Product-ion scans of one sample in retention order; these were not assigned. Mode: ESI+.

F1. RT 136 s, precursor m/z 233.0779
233.0765:100 180.9177:14 227.9637:8 208.9508:6

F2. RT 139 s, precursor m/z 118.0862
118.0866:100 97.5345:18

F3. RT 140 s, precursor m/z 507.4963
507.4964:100 498.4963:19 480.4858:14 245.9467:14 395.4858:14 188.9846:13 472.8853:10 238.8747:9 317.8492:9 326.9045:8 478.8652:8 482.8231:7 453.9334:6 453.9619:6

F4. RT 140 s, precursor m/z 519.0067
498.4850:100 507.4962:49 227.9100:35 480.4924:33 451.4933:31 477.1227:29 500.4911:28 498.9951:27 508.5008:26 392.9764:23 431.9306:22 516.4944:21 447.8129:18 482.9832:16

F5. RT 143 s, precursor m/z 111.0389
97.0283:100 88.0219:92 100.0320:64 74.9703:40 87.0021:10

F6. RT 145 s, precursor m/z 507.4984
507.5045:100 498.4837:58 461.8017:45 342.8873:44 474.9375:41 299.9278:40 340.3778:39 501.6056:35 233.0497:33 249.0033:33 473.7473:33 280.9052:32 499.1375:32 345.0885:31

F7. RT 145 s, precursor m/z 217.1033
217.1039:100 157.0480:23 115.0764:14

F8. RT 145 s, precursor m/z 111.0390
97.0314:100 100.0323:33 79.0168:27 88.0235:10 87.0663:8

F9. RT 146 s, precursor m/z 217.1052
217.1042:100 197.0087:17 194.9434:10 212.9182:8 187.9648:2

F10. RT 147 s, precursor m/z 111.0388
97.0286:100 100.0319:52 87.9819:35 91.0278:34 92.0902:27 99.0111:24

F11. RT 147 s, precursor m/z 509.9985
507.5004:100 507.9902:31 497.0221:24 306.8368:22 482.0313:20 498.9844:19 498.5828:18 161.0357:17 368.8799:16 207.0004:16 338.9926:16 275.9564:15 395.4298:13 498.4942:13

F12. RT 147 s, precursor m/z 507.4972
507.4969:100 498.4903:47 498.6672:25 399.8756:24 265.8896:21 451.9915:19 383.8401:17 490.8162:17 500.5167:17 481.1888:15 249.0183:14 474.0052:14 402.8006:13 425.9493:12

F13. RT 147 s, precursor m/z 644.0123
644.0139:100 285.3186:22 468.8887:21 552.2101:15 533.7158:12 296.8687:9 608.7655:8 502.8106:8 596.8424:7 449.9441:7 597.7595:5 551.7465:5 516.4613:4

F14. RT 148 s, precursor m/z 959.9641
959.9706:100 848.8342:10 958.0104:8 776.3541:7 451.4867:7 751.6508:7 796.1713:6 846.1801:5 581.7095:5 902.0037:5 941.5173:5 923.0128:5 648.6505:4 828.2927:4

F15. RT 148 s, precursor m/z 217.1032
217.1053:100 196.1297:27 202.9452:20 157.0414:4

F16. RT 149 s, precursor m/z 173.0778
173.0792:100 142.9863:37

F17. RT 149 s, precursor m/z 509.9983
507.5014:100 508.0100:58 451.4879:27 377.9611:27 323.3507:24 498.5379:22 498.5020:21 320.9212:20 398.8562:20 433.9293:19 396.8461:18 508.2962:18 417.1598:17 499.0039:17

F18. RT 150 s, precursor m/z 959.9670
959.9645:100 645.7556:17 877.6943:17 424.4720:15 834.6309:13 957.9805:13 541.1656:12 789.9798:12 539.9143:10 793.1828:10 827.9882:9 732.8546:7 636.6310:6 941.0055:6

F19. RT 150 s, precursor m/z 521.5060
507.5171:100 498.5056:46 451.8061:44 519.9872:41 516.5181:39 510.0302:36 232.9148:33 354.4080:33 250.9217:30 459.0851:30 453.9551:28 509.4922:27 499.4919:27 409.3318:25

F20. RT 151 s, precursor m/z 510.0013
507.4962:100 498.4867:78 507.9985:53 460.9163:33 433.9111:29 247.9324:27 387.9349:25 499.6102:22 474.3634:22 233.9171:20 319.9258:17 321.9234:17 362.9439:16 447.8607:16

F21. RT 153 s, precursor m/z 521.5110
507.4992:100 498.5036:88 440.8686:44 507.9872:44 509.9967:41 341.9510:35 508.0166:34 177.9932:34 465.1754:33 229.9179:33 390.8318:30 477.1572:30 498.6623:30 473.8349:30

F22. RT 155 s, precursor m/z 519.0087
507.4974:100 498.4914:58 507.9997:41 516.5074:27 510.0023:25 468.8380:22 480.4971:21 499.9095:19 395.7893:18 504.8270:18 483.1250:18 479.7747:17 271.0017:16 501.0909:16

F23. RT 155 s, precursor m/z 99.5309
97.0292:100 88.0233:76 79.0163:68 81.0015:49

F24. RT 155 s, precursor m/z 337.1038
337.1021:100 205.8813:10 260.9164:6 262.9815:6 335.1264:5 274.9959:4 311.3662:4 335.2610:4 259.0277:3

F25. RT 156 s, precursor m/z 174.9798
174.9829:100 99.0786:15 131.0401:12 157.9758:9 146.0504:9

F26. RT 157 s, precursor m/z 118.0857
118.0846:100 100.7043:5 104.5364:2

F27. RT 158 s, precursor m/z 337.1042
337.1057:100 319.2920:11 307.8863:9 287.9110:9 253.0678:9 308.9102:8 229.9868:7 296.0589:7 277.2074:7 318.8904:5

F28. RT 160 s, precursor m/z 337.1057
337.1052:100 321.9108:16 151.0975:15 311.8767:15 276.8826:14 335.2202:13 266.9441:13 288.9266:10 312.9139:10 318.9046:10 256.9018:9 335.1033:8 335.1331:7 322.8975:4

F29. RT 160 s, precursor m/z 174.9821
174.9826:100 133.9277:18 169.9494:11 156.9622:11 130.1107:3

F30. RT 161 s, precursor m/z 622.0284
622.0298:100 540.0092:14 455.9987:12 389.8591:10 532.5085:10 452.7635:9 474.1197:8 558.0038:8 374.9705:8 329.9691:7 375.9580:7 431.7593:7 410.8383:7 212.9174:6

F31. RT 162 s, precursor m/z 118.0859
118.0878:100 98.9923:13

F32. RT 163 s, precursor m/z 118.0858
118.0883:100 100.0211:19 101.0053:15

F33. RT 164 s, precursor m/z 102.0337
84.9605:100 97.0256:58

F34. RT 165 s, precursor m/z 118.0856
118.0868:100 86.7390:11

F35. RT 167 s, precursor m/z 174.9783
174.9795:100 144.0021:22 130.0362:19 138.9620:16 97.0986:16 106.9881:15 166.0656:12 141.0844:3

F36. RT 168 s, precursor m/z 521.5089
507.4963:100 498.4899:39 508.0073:34 519.5080:27 516.4998:25 498.9944:21 479.8412:17 350.4018:17 485.8733:17 319.9303:16 500.9782:16 280.8559:15 229.9215:15 499.5042:14

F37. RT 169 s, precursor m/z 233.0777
233.0795:100 230.9277:16 187.9053:13 193.9613:12 174.0770:10 207.0187:9

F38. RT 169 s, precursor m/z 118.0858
118.0877:100 116.9694:24

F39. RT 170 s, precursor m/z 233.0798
233.0775:100 198.9355:18 189.0281:17

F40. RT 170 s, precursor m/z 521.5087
507.4917:100 498.4905:64 342.8760:28 509.5378:25 519.0067:21 519.4476:19 498.9845:17 511.4932:16 337.0901:16 297.9412:15 505.0515:15 508.5011:15 438.8445:14 499.0818:14

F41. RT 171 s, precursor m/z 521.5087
507.5081:100 507.9988:86 395.4764:62 433.9464:58 360.3707:38 457.8789:35 464.5204:32 204.9388:32 339.9865:30 247.0874:29 176.9900:27 404.9602:27 498.9915:27 518.3077:27

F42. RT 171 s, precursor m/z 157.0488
157.0470:100 133.9832:20 134.9418:16 102.9692:16

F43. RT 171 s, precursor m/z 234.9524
207.9951:100 216.9447:93 183.0686:74 198.9360:74 217.0222:61 207.0462:59 101.0625:50 189.0957:36

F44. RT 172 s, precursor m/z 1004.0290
943.9927:100 944.9910:45 655.7277:15 86.0963:13 157.0778:12 946.0224:11 801.2770:10 968.6832:10 453.9440:9 527.9078:9 733.6973:9 789.7751:9 891.6784:7 948.3409:7

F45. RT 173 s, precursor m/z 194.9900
194.9937:100 177.0072:41 176.9749:30 175.9756:29 174.9798:14 158.9671:8

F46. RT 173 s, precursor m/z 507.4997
498.4933:100 507.4963:69 292.8261:28 451.4970:25 238.9579:22 321.2928:20 442.4872:20 275.8684:18 319.7717:17 478.8342:17 343.8258:17 481.4870:15 150.9658:14 248.9204:14

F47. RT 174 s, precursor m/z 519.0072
507.5004:100 498.4950:51 424.4690:25 507.9997:23 499.0184:18 480.4655:17 427.1947:16 451.4986:15 241.8477:15 452.0072:14 453.9364:14 516.5060:14 351.3455:14 509.9983:14

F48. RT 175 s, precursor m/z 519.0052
507.4950:100 498.4911:64 507.9952:27 417.8788:19 256.9663:18 507.4514:18 508.4832:17 503.8761:17 328.8714:17 510.4925:17 356.0734:16 442.9825:16 448.8138:13 420.8460:13

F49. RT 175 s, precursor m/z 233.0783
233.0761:100 166.8847:20 191.9379:12

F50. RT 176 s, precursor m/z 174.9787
174.9768:100 99.0465:13 156.9727:12 156.9588:11 125.0004:5 170.1385:3

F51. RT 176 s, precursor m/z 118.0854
118.0856:100 97.9891:8 100.0228:8

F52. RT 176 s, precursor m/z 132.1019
132.1039:100 86.0984:35 113.9627:27 118.0519:24

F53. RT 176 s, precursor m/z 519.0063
507.4989:100 498.5000:76 451.9927:21 351.8032:20 438.8452:20 507.9996:19 244.9257:17 339.9535:17 397.3517:17 466.8207:17 319.9337:16 489.3210:16 509.0026:16 423.8925:15

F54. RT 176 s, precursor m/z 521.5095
507.5026:100 498.4918:40 340.8987:21 440.7826:19 368.9719:19 480.4832:17 519.0231:16 365.8492:16 268.9265:15 508.0034:14 499.1585:14 516.9960:14 498.7043:13 410.8567:13

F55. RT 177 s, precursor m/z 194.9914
176.9820:100 194.9933:74 177.9810:24 159.9675:21 145.9512:21 147.9875:17 157.9684:16 179.0002:13 170.9408:9 148.1936:7 174.9842:6 87.0469:5

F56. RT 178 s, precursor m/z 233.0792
233.0777:100 110.0543:4

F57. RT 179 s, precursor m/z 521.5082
507.4980:100 498.9844:29 509.9986:28 507.5963:27 476.5137:26 516.4944:25 498.5293:24 234.9026:23 508.5739:23 332.3670:22 499.0252:21 268.9197:21 414.8567:19 507.9960:19

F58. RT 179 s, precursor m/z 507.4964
507.4976:100 405.2995:22 498.5143:18 446.1847:18 309.8534:18 478.7993:17 442.9755:16 402.7957:15 505.3687:14 473.3077:13 458.1348:12 435.0741:11 297.2556:11 436.8418:11

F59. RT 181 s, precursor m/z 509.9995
507.4927:100 498.4901:42 480.4878:28 505.7032:16 450.8753:14 250.9472:14 449.8943:13 353.2546:12 507.9952:12 339.8813:12 233.0811:11 390.9413:10 404.4774:10 314.8472:9

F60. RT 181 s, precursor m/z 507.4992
507.4994:100 498.4866:50 480.5099:36 338.8861:29 466.8856:26 441.3236:25 401.7294:24 451.4944:23 320.9181:22 293.8727:20 468.4480:18 460.5052:15 226.9664:15 247.9380:14

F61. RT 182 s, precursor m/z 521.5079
507.4997:100 498.4969:91 509.9926:35 519.0282:33 508.0045:30 359.8719:28 364.3357:28 444.9208:27 348.9503:26 195.2085:26 499.4900:24 516.4944:23 519.3267:23 426.8328:20

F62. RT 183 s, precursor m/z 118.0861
118.0889:100 98.5136:13

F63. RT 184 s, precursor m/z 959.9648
959.9588:100 958.0110:14 865.6286:12 555.0161:8 657.9367:8 882.7104:6 707.5873:6 912.6650:6 800.6451:5 737.7379:4 914.6444:4

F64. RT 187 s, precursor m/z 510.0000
507.4990:100 498.4987:46 404.4818:35 498.0478:26 417.9913:26 503.0022:25 275.8468:22 395.4776:22 480.4823:21 446.9951:20 300.9268:19 465.8352:19 507.9863:19 462.8712:18

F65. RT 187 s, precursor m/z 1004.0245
943.9876:100 944.9883:21 941.7701:13 944.1107:11 877.6567:11 205.0374:10 807.1804:10 913.1294:10 544.8738:9 620.7004:9 863.1804:8 758.1182:8 438.7918:7 634.7248:7

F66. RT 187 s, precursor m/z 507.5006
507.4984:100 95.0114:44 252.9230:30 433.5034:29 233.0904:25 498.4942:24 361.3834:22 499.4973:22 330.8870:21 444.2891:21 480.2934:20 395.4882:18 406.8159:18 417.9980:17

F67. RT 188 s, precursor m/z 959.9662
959.9673:100 732.1609:11 395.4880:8 867.5394:8 499.2526:7 902.0182:7 957.9733:7 472.7017:6 677.9535:6 694.6545:5 825.9681:5 626.2161:5 731.5079:5 714.9471:4

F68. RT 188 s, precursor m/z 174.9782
138.9641:100 129.0197:55 156.9612:46

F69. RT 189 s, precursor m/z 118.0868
118.0863:100 118.0364:29 118.1358:13 118.1206:9

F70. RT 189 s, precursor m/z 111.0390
88.0235:100 97.0253:79 99.0071:48

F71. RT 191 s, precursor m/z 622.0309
622.0260:100 393.9647:18 408.8504:13 366.8170:11 455.9782:11 227.9353:10 292.9218:10 558.8793:10 312.9575:9 475.9970:9 597.4951:9 242.9241:8 311.0531:8 448.2301:8

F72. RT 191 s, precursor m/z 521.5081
507.5083:100 333.8398:55 498.4901:46 387.4695:32 441.7703:31 367.3748:30 442.8865:29 320.8283:29 507.9970:28 310.9187:27 318.8930:27 445.8598:27 482.9022:26 297.9317:26

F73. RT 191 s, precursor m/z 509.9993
507.5002:100 498.4916:54 321.9387:18 312.9615:17 478.8329:16 487.7123:15 451.5059:14 507.9867:14 469.8846:14 498.8384:14 507.6183:13 294.9014:13 498.5440:13 469.8534:12

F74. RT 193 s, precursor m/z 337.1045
337.1057:100 297.8905:12 275.8355:11 258.9572:10 259.0854:9 310.8465:9 300.9873:6 319.1321:5 290.8895:4

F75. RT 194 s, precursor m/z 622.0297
622.0275:100 393.9642:12 413.9862:10 540.0095:9 249.1382:7 460.2406:7 168.0129:7 437.8368:6 548.2762:6 310.8543:6 228.9019:6 477.9856:6 289.9402:6 334.8190:6

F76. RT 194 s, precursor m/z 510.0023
507.4962:100 508.0028:48 498.9897:26 236.9628:21 499.5087:21 481.4756:20 474.3366:20 459.8213:19 395.4847:18 155.0473:18 191.0264:16 433.9391:16 394.2014:16 386.4703:14

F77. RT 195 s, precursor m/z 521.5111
507.5084:100 508.0106:48 519.0093:42 498.4890:35 277.8575:26 470.8127:26 516.5266:26 370.8290:25 249.8965:24 500.6528:23 492.8096:21 488.8347:21 498.6078:21 328.8704:21

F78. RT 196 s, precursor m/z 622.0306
622.0303:100 271.9343:15 290.9280:13 227.9482:9 407.8635:9 477.9892:8 372.7828:8 503.7937:8 540.0141:7 482.4718:7 559.8108:7 360.3673:7 353.8388:6 501.3090:6

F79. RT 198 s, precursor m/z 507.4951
498.4915:100 307.8680:44 329.8059:42 452.8008:41 460.5013:34 228.9102:32 343.9165:30 480.4561:29 324.8484:28 328.8836:27 337.9448:27 434.9471:25 486.8445:25 249.9026:24

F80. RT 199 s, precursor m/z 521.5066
507.4975:100 498.4931:52 498.9908:28 519.0283:19 517.0132:18 484.8608:18 238.9736:17 431.9733:16 511.5043:16 365.9071:15 511.0099:14 461.8375:13 498.5550:13 432.3391:13

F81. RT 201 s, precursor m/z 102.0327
84.9603:100 79.0167:89 99.5303:88 97.0280:39 90.5283:29 100.3533:6 90.5600:4

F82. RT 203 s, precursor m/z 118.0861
118.0867:100 99.9577:13

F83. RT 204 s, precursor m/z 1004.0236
943.9967:100 944.9908:22 795.9216:13 719.4598:11 730.3729:11 653.2750:10 717.9291:8 864.5790:7 787.8138:6 621.9159:6 734.6277:6 600.7137:5 920.2104:5 948.6141:4

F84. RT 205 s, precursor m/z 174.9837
154.0211:100

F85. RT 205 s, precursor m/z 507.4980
507.4986:100 498.4874:62 498.9941:31 372.7906:24 246.9181:20 437.3054:20 433.9466:19 450.9751:18 410.8513:16 489.4864:16 250.9161:16 370.9868:16 362.9121:15 400.8483:14

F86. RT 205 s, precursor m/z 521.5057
507.9940:100 498.4938:88 499.0074:64 507.4923:59 423.5071:44 519.5132:40 508.5004:37 499.2713:35 511.5188:32 415.8204:29 512.8865:29 377.8862:28 211.9410:25 462.9832:25

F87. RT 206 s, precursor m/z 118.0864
118.0861:100 86.0269:14

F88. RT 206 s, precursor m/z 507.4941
507.4955:100 498.4937:55 451.4951:22 498.9850:15 229.9247:12 391.8738:11 328.8385:10 480.9912:10 227.0593:10 248.9627:10 417.8320:10 241.0611:9 495.8562:9 391.0831:9

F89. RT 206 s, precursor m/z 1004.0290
943.9902:100 513.3609:18 944.9805:16 541.5052:14 611.6720:14 84.0822:13 858.7842:13 503.8101:11 760.6511:11 965.5833:10 433.9393:10 850.7230:10 721.6161:9 902.0234:9

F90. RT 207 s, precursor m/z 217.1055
217.1036:100 207.0606:48 186.0799:38 91.0554:30 157.0578:28 199.9904:23 200.9254:12

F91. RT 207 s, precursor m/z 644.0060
644.0078:100 513.2396:30 380.8575:28 274.8963:23 512.7782:21 428.9024:20 437.8443:20 580.7492:19 373.9107:15 601.7202:15 493.9390:15 530.9571:14 288.0656:12 567.2663:12

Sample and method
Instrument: maXis
Method: C18 reverse phase, ESI positive, maXis
Run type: blank
Dataset: Shiseido skin samples
MassIVE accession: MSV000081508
